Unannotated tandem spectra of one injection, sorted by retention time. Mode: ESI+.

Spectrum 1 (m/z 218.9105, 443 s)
mass	intensity
74.0651	0.12
84.9209	0.29
86.0748	0.27
95.0453	0.07
98.8875	0.08
100.0039	0.08
115.9656	0.17
116.9549	0.08
118.0964	0.14
119.1078	0.15
123.1305	0.07
128.9910	0.08
130.9804	0.16
132.9759	0.08
134.9783	0.19
136.8978	0.12
141.0648	0.17
142.9594	0.23
144.8224	0.11
148.8683	0.15
154.8141	0.09
159.8032	0.09
160.9511	0.11
162.9160	0.08
172.9505	0.61
176.8729	1.00
179.1395	0.14
183.0998	0.13
191.0110	0.21
192.2375	0.13
193.1221	0.07
194.8224	0.20
201.9826	0.08
203.1327	0.38
204.9066	0.11
206.1608	0.12

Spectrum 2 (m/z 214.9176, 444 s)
mass	intensity
57.0815	0.04
72.0709	1.00
73.9894	0.30
83.0072	0.23
84.9527	0.36
86.9312	0.04
87.9545	0.06
88.8913	0.14
94.8939	0.22
99.1340	0.05
100.9163	0.13
105.9862	0.06
107.0774	0.07
107.9935	0.07
109.1133	0.14
111.0207	0.10
112.0661	0.36
121.1244	0.06
122.9515	0.08
124.0876	0.09
130.8819	0.07
133.0797	0.26
137.9956	0.08
140.9762	0.06
142.8941	0.14
144.8567	0.08
146.8697	0.08
151.0432	0.06
158.8957	0.60
169.0782	0.09
187.0336	0.15
194.9229	0.17
198.1277	0.57

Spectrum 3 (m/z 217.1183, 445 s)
mass	intensity
69.9516	0.31
73.9396	0.45
116.0165	1.00

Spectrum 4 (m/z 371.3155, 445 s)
mass	intensity
71.0055	0.13
72.9072	0.14
83.0562	0.07
87.1149	0.05
90.9746	0.36
101.0241	0.62
110.9890	0.69
128.9052	0.82
137.0654	0.04
146.8948	0.35
148.9293	0.05
166.8174	0.09
170.9596	0.06
187.1364	0.07
193.0069	0.06
201.0604	0.05
204.9358	0.05
246.0029	0.04
247.7983	0.07
253.9008	0.07
262.8879	0.04
267.0483	0.11
268.9323	0.09
280.9698	0.06
282.8889	0.05
284.9668	1.00
298.7889	0.12
338.9848	0.07

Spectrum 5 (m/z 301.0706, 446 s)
mass	intensity
158.8976	0.04
176.9435	0.06
189.9649	0.05
195.9583	0.05
210.9530	1.00
214.9921	0.11
224.8991	0.05
228.2406	0.07
228.9420	0.48
233.0386	0.05
247.1170	0.04

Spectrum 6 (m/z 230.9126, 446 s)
mass	intensity
70.0106	0.42
87.9465	0.41
115.9762	1.00
125.0474	0.30
128.1354	0.09
129.9563	0.04
139.9200	0.05
149.9231	0.05
153.9593	0.04
168.0104	0.05
170.9546	0.32
172.9935	0.04
185.1024	0.08
188.9761	0.06
196.0126	0.76
198.8728	0.06
213.0015	0.05
214.0333	0.06

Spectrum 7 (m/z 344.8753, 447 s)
mass	intensity
84.9996	0.07
87.0009	0.05
95.0109	0.05
127.0226	0.04
130.9347	0.07
134.9238	0.07
144.0411	0.07
146.8614	0.10
161.8429	0.06
171.9770	0.06
176.8434	0.21
187.0241	0.07
205.9837	0.05
214.9523	0.09
216.1145	0.07
218.0742	0.06
219.2768	0.05
232.7735	1.00
234.9137	0.05
238.9383	0.05
240.0237	0.06
241.1767	0.11
249.1664	0.07
250.7890	0.07
252.8917	0.14
263.8275	0.12
272.3096	0.08
277.1374	0.11
284.9838	0.18
286.7418	0.12
295.1927	0.11
298.9552	0.16
300.8838	0.07
312.9677	0.05
327.1668	0.05
328.0392	0.12

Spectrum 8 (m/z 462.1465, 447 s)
mass	intensity
72.9860	0.07
90.9806	0.08
148.9745	0.17
167.0553	0.10
224.9581	0.08
324.9810	0.08
340.9370	0.46
358.8651	1.00
429.0230	0.04

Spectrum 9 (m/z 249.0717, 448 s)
mass	intensity
73.9112	0.16
84.0669	0.10
84.9212	0.21
87.9099	1.00
97.0053	0.08
98.9547	0.05
102.0269	0.04
115.9616	0.10
124.0195	0.14
124.8485	0.04
125.9853	0.09
128.9196	0.06
129.9626	0.08
133.9596	0.27
142.9440	0.26
143.9095	0.04
146.9469	0.05
148.0159	0.05
149.0060	0.09
149.9825	0.21
156.9017	0.04
158.8302	0.13
160.9657	0.06
167.8381	0.08
170.8837	0.22
174.9405	0.04
176.8838	0.12
184.9982	0.12
188.9086	0.32
190.8548	0.04
205.0034	0.04
206.8343	0.11
212.9338	0.06
216.8013	0.24
234.8161	0.06

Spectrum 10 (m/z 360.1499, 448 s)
mass	intensity
68.8993	0.09
84.9324	0.82
96.9382	0.13
108.8863	0.15
126.9845	1.00
144.9226	0.75
163.0796	0.54
197.9401	0.05
214.9543	0.07
226.2718	0.04
237.8073	0.09
269.9042	0.06
282.0132	0.08
284.8465	0.04
299.9534	0.21
310.1144	0.04
328.0318	0.08

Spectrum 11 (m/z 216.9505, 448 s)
mass	intensity
69.9388	0.31
73.8943	0.41
110.9801	0.05
113.9601	0.05
115.9933	1.00

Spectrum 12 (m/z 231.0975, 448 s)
mass	intensity
69.9297	0.44
87.9229	0.43
111.9932	0.04
115.9334	1.00
125.1476	0.29
140.8898	0.12
149.8775	0.08
160.9228	0.05
167.0388	0.05
168.1243	0.09
170.9825	0.21
185.0216	0.05
196.0981	0.85
202.9960	0.04
214.1374	0.08

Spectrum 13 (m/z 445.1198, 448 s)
mass	intensity
72.9757	0.14
90.9633	0.46
101.0816	0.12
148.9951	0.24
165.9553	0.09
218.9581	0.09
225.1025	0.47
226.9550	0.11
232.9394	0.13
236.1341	0.12
236.9379	0.13
248.8171	0.07
260.9034	0.09
262.7092	0.11
274.1989	0.11
274.8934	0.08
285.1794	0.07
288.8078	0.55
290.9331	0.07
306.8077	0.14
312.8973	0.07
319.7527	0.18
321.0500	0.10
324.6654	0.20
327.8678	0.11
330.2770	0.16
336.9643	0.08
339.9742	0.10
340.9165	0.60
342.9292	0.10
353.0871	0.07
358.9428	1.00
361.7921	0.09
369.0663	0.13
380.6861	0.10
396.1336	0.07

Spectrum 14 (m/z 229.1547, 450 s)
mass	intensity
69.8948	1.00
111.9392	0.06
142.0356	0.10
211.0800	0.04

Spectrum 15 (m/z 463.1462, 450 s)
mass	intensity
72.9445	0.15
90.8966	0.18
91.9131	0.04
148.9354	0.18
149.9568	0.08
167.1240	0.14
167.9552	0.07
225.1682	0.16
225.9861	0.07
288.8293	0.04
326.0777	0.12
328.6755	0.07
341.0976	0.19
341.9508	0.59
342.8997	0.06
344.0073	0.06
358.7808	0.31
359.8430	1.00
363.8473	0.08
430.0934	0.11

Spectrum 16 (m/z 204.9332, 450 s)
mass	intensity
81.9388	0.06
82.8937	0.07
89.9636	0.07
95.0721	0.07
95.8775	0.06
99.0792	0.14
99.9478	0.21
101.9396	0.06
105.0178	0.12
108.9908	0.22
116.0356	0.07
116.8907	0.14
118.0392	0.12
119.1283	0.05
121.0874	0.06
124.0218	0.09
126.9903	0.06
128.9512	0.10
131.0687	0.32
133.0879	0.10
134.1333	0.07
141.0244	0.16
145.0971	0.46
147.8490	0.05
149.0570	0.21
151.1120	0.07
155.9853	0.07
157.8737	0.07
158.8420	1.00
160.8595	0.07
162.8291	0.28
173.0066	0.18
176.8076	0.42
187.0746	0.26
194.1704	0.14
194.9306	0.07

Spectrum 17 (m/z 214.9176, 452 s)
mass	intensity
55.0274	0.11
68.9792	0.18
69.9568	1.00
70.9695	0.46
73.9428	0.70
81.0673	0.25
93.0394	0.09
99.0872	0.23
102.9001	0.08
104.9938	0.58
109.0369	0.15
111.0201	0.13
112.0446	0.74
116.0036	0.32
117.9175	0.13
119.0711	0.07
122.9963	0.41
125.9875	0.15
130.8635	0.17
136.9586	0.35
144.8220	0.20
150.8452	0.16
154.8768	0.15
157.9613	0.08
160.8673	0.20
164.8003	0.09
168.0319	0.18
169.0133	0.43
173.0382	0.27
176.8143	0.65
179.9896	0.13
182.8410	0.30
187.1299	0.15
197.1867	0.19
198.1317	0.65
202.9189	0.09

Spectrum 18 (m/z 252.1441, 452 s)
mass	intensity
58.9752	0.06
59.9273	0.29
70.8949	0.04
75.0201	0.04
87.0307	0.09
89.0186	0.15
99.9843	0.11
100.9357	0.05
118.0014	1.00
190.1249	0.04

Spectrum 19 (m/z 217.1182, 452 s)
mass	intensity
69.9966	0.35
73.9311	0.44
111.9966	0.07
115.9232	1.00
154.8922	0.07
157.9645	0.07

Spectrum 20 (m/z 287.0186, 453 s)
mass	intensity
99.0047	0.14
102.9345	0.12
107.0886	0.21
111.0426	0.39
113.0966	0.14
127.8794	0.17
128.9366	0.16
130.9642	0.29
141.9986	0.33
146.9298	0.16
149.0286	0.16
161.0079	0.15
162.8897	0.23
163.8694	0.31
172.0222	0.20
180.9745	0.13
184.9599	0.21
189.8906	1.00
191.1021	0.19
199.0481	0.27
199.9386	0.22
208.1405	0.38
208.9300	0.50
210.9088	0.99
211.8932	0.17
213.0388	0.27
214.7668	0.70
223.0384	0.14
227.0874	0.38
229.0535	0.37
230.9450	0.13
232.9364	0.19
240.9668	0.52
244.1493	0.18
245.2000	0.28
269.0844	0.18

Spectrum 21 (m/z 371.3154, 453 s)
mass	intensity
70.8769	0.09
72.9503	0.20
90.9625	0.43
100.9868	0.40
110.9577	0.46
128.9769	0.48
146.9905	0.46
169.0496	0.04
191.9200	0.06
213.0975	0.05
232.9579	0.05
234.8642	0.07
238.0275	0.05
251.9644	0.05
253.8751	0.05
269.1086	0.10
271.1011	0.06
284.8529	1.00
285.7978	0.08
298.9846	0.09
303.0381	0.08
308.0215	0.06
319.0023	0.05
325.2324	0.05

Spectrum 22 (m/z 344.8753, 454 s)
mass	intensity
148.9303	0.11
158.9759	0.07
182.8338	0.14
186.9825	0.36
189.0950	0.12
203.0565	0.08
208.9506	0.13
211.9397	0.12
213.1793	0.07
214.8802	0.42
218.9578	0.08
223.1535	0.11
226.9491	0.14
228.9355	0.08
229.9631	0.16
232.8183	1.00
236.1933	0.07
237.2497	0.11
238.1166	0.09
240.1647	0.21
244.7638	0.07
247.7832	0.11
250.8528	0.19
252.0269	0.08
256.9059	0.06
258.1672	0.10
265.9472	0.14
274.8868	0.07
277.0578	0.13
281.1420	0.18
285.0629	0.14
292.3578	0.16
295.2332	0.08
303.1024	0.08
313.0038	0.17
331.2799	0.10

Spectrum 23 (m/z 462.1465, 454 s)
mass	intensity
73.0100	0.09
90.9853	0.15
149.0154	0.15
166.9545	0.10
224.9429	0.12
324.8858	0.13
341.0041	0.55
342.8789	0.06
358.9301	1.00

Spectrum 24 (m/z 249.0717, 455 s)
mass	intensity
69.8971	0.07
73.9335	0.14
84.8930	0.13
87.9155	1.00
97.0179	0.05
102.8700	0.05
116.0181	0.14
123.9553	0.23
125.9452	0.12
129.0085	0.07
132.9743	0.04
134.0029	0.30
142.9588	0.27
146.9928	0.06
149.8759	0.19
158.8049	0.10
160.8972	0.05
167.8472	0.13
170.8564	0.25
172.9285	0.05
176.8148	0.07
185.0015	0.09
189.0082	0.16
216.8904	0.15

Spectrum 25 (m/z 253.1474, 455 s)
mass	intensity
56.9285	0.23
58.0156	0.08
59.9472	0.41
72.9340	0.11
74.9958	0.08
80.8925	0.19
84.8989	0.19
86.9406	0.13
89.0473	0.11
94.9585	0.23
97.0262	0.15
101.0184	0.10
102.9440	0.10
104.9909	0.13
117.9592	0.90
119.0122	1.00
123.0053	0.06
132.8255	0.06
137.0029	0.06
140.9968	0.35
150.9247	0.17
156.9175	0.09
158.9142	0.21
160.9352	0.18
164.9351	0.08
170.9187	0.09
174.8504	0.36
176.1802	0.08
177.0087	0.13
179.0293	0.32
188.9608	0.19
192.8293	0.33
197.0985	0.16
206.8604	0.16
221.0404	0.18
235.0031	0.10

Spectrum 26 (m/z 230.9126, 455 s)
mass	intensity
69.8930	0.46
84.8770	0.12
88.0525	0.26
115.9524	0.95
124.9893	0.23
126.1437	0.05
149.9559	0.05
152.9304	0.05
167.9655	0.09
171.0285	0.21
184.9918	0.05
195.0076	0.04
195.9971	1.00

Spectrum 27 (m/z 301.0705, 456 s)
mass	intensity
158.9545	0.10
162.9251	0.04
189.9827	0.16
190.8541	0.04
209.0920	0.05
210.9934	1.00
215.0202	0.24
218.8334	0.04
228.9778	0.67
232.8370	0.07
236.1886	0.06
236.9128	0.06
239.9480	0.05
246.9719	0.05
255.0336	0.07
268.8680	0.06

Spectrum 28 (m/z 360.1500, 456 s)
mass	intensity
60.9165	0.05
84.9844	0.97
97.0477	0.12
99.0265	0.07
104.9901	0.19
109.1286	0.07
127.0056	0.89
144.9085	0.89
154.9718	0.05
162.8999	1.00
172.8783	0.06
180.0082	0.08
186.9197	0.05
196.0903	0.05
213.9737	0.06
245.9890	0.09
256.0648	0.14
283.8436	0.05
295.9103	0.04
314.0900	0.11
332.2528	0.05
342.0547	0.06

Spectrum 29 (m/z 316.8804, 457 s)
mass	intensity
143.8684	0.09
169.1146	0.09
173.0963	0.10
176.7868	0.13
182.1767	0.11
186.9371	0.24
190.0697	0.09
191.9615	0.75
192.9886	0.09
194.9922	0.30
199.0621	0.28
200.1927	0.12
200.9283	0.10
204.8469	0.46
208.7846	0.50
209.9666	0.16
211.0119	0.37
213.2504	0.16
217.1194	0.72
218.0453	0.11
222.9560	0.34
224.1111	0.22
227.2593	0.11
228.8724	0.35
233.9690	0.18
236.1561	0.24
241.0479	1.00
244.9835	0.24
245.9940	0.11
256.9218	0.66
259.0309	0.09
260.7710	0.16
268.9879	0.10
285.0428	0.24
288.8999	0.11
298.9771	0.10

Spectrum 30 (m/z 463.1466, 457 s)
mass	intensity
73.0080	0.06
91.0515	0.21
148.9538	0.23
150.0258	0.17
166.8897	0.14
224.9552	0.08
226.0486	0.14
288.8799	0.09
314.9644	0.07
324.9611	0.06
326.0608	0.07
340.9808	0.26
342.0316	0.60
359.0164	0.49
359.9686	1.00
361.3508	0.07
364.7816	0.06

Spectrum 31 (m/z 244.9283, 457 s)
mass	intensity
54.8944	0.10
69.8891	0.43
70.8939	0.09
75.0009	0.07
82.9323	0.08
84.0592	0.37
108.0563	0.06
110.9895	0.12
116.0383	1.00
116.8793	0.07
124.0290	0.05
125.0650	0.09
131.0217	0.12
140.8476	0.16
143.1885	0.13
144.8716	0.06
146.0408	0.12
146.8871	0.06
149.1526	0.15
152.9089	0.11
157.0418	0.10
169.9107	0.07
171.0833	0.18
173.0625	0.09
181.1137	0.14
182.1209	0.12
184.9249	0.06
186.9635	0.06
188.9150	0.08
194.8591	0.10
198.8986	0.12
202.9018	0.09
212.8996	0.16
213.9616	0.13
217.1932	0.21
227.1064	0.16

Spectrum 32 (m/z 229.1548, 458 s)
mass	intensity
69.9114	1.00
94.9277	0.04
109.1147	0.04
141.9632	0.10

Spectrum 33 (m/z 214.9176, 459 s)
mass	intensity
69.0248	0.18
70.0014	0.32
70.9280	0.21
72.0155	0.51
81.0095	0.17
83.0166	0.23
88.9400	0.20
95.0757	0.16
101.0474	0.11
102.9504	0.15
105.0437	0.27
112.1122	0.17
112.8710	0.08
115.9698	1.00
120.0784	0.17
120.9311	0.12
122.9437	0.08
123.8966	0.16
130.9346	0.12
135.0651	0.09
137.0142	0.12
138.9636	0.09
140.9094	0.14
142.0356	0.09
145.0418	0.09
150.9279	0.09
154.9683	0.25
158.9643	0.66
165.0847	0.13
168.9462	0.30
173.2169	0.15
176.2291	0.25
176.9820	0.35
182.8823	0.11
186.7754	0.10
197.9752	0.59

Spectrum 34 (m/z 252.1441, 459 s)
mass	intensity
57.8888	0.12
59.8901	0.31
70.9608	0.08
74.9232	0.07
86.9948	0.05
89.0111	0.19
100.0582	0.15
101.0407	0.04
118.0304	1.00
190.0894	0.05

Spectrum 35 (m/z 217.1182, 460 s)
mass	intensity
55.9456	0.05
69.9759	0.31
73.9467	0.41
115.9719	1.00

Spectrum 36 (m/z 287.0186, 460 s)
mass	intensity
68.9471	0.08
83.9342	0.11
98.9280	0.10
111.0390	0.27
113.0593	0.11
136.9589	0.17
140.9584	0.11
145.0058	0.13
145.9275	0.08
155.9159	0.18
161.0606	0.11
163.0402	0.16
163.9985	0.09
168.0520	0.08
176.7890	0.15
185.0161	0.39
186.8911	0.17
189.9480	0.47
194.8967	0.24
197.8531	0.22
198.8215	0.09
200.9261	0.14
204.9488	0.31
207.7630	0.13
211.0590	1.00
215.0069	0.79
217.7737	0.15
218.9138	0.40
223.0006	0.21
228.8960	0.39
234.1821	0.09
241.0145	0.23
243.7978	0.09
255.0177	0.16
259.1116	0.32
276.9168	0.13

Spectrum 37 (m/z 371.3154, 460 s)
mass	intensity
70.9953	0.15
73.0192	0.17
82.9189	0.05
90.9689	0.21
100.9816	0.67
110.9415	0.61
128.9576	1.00
147.0642	0.35
176.9688	0.05
188.9938	0.09
215.0049	0.07
222.9075	0.04
228.8955	0.08
240.1548	0.04
261.0379	0.06
266.9501	0.21
268.9134	0.10
281.1797	0.09
281.8155	0.06
283.0961	0.07
284.9811	0.58
298.9301	0.10
344.9250	0.10

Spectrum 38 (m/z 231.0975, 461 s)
mass	intensity
69.8833	0.68
84.9023	0.07
87.8846	0.47
99.0065	0.05
116.0191	0.86
125.0267	0.28
129.0369	0.05
140.9283	0.06
160.8873	0.06
167.9568	0.11
168.9588	0.04
171.0712	0.28
189.0259	0.04
196.0513	1.00

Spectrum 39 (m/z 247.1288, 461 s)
mass	intensity
54.9424	0.06
56.9204	0.07
71.9466	0.82
83.9623	0.10
84.8683	0.73
85.9436	0.34
102.0010	0.07
102.9635	0.17
128.0541	0.18
128.8904	0.04
130.1115	0.11
147.8573	0.29
158.9220	1.00
172.9301	0.06
176.9124	0.83
186.9678	0.32
204.8381	0.45
214.9249	0.18
218.8706	0.05
232.9465	0.25

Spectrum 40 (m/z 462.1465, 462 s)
mass	intensity
90.9122	0.11
148.8620	0.24
166.8670	0.10
223.0143	0.05
224.9957	0.08
324.9752	0.10
340.9489	0.45
358.9780	1.00
429.1161	0.05

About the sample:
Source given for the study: grassland soil
MS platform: Orbitrap Fusion
Preparation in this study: Soil extracted with water; analysed by LC-MS on an Orbitrap Fusion.
Study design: Water extract of grassland soil from a prairie biological station was analysed by LC-MS as a tutorial dataset.
Setting: prairie grassland
Extract: water
Material: soil
Method: Orbitrap Fusion
Study: Konza Prairie soil LCMS analysis
Keywords: soil, metals, grassland
Repository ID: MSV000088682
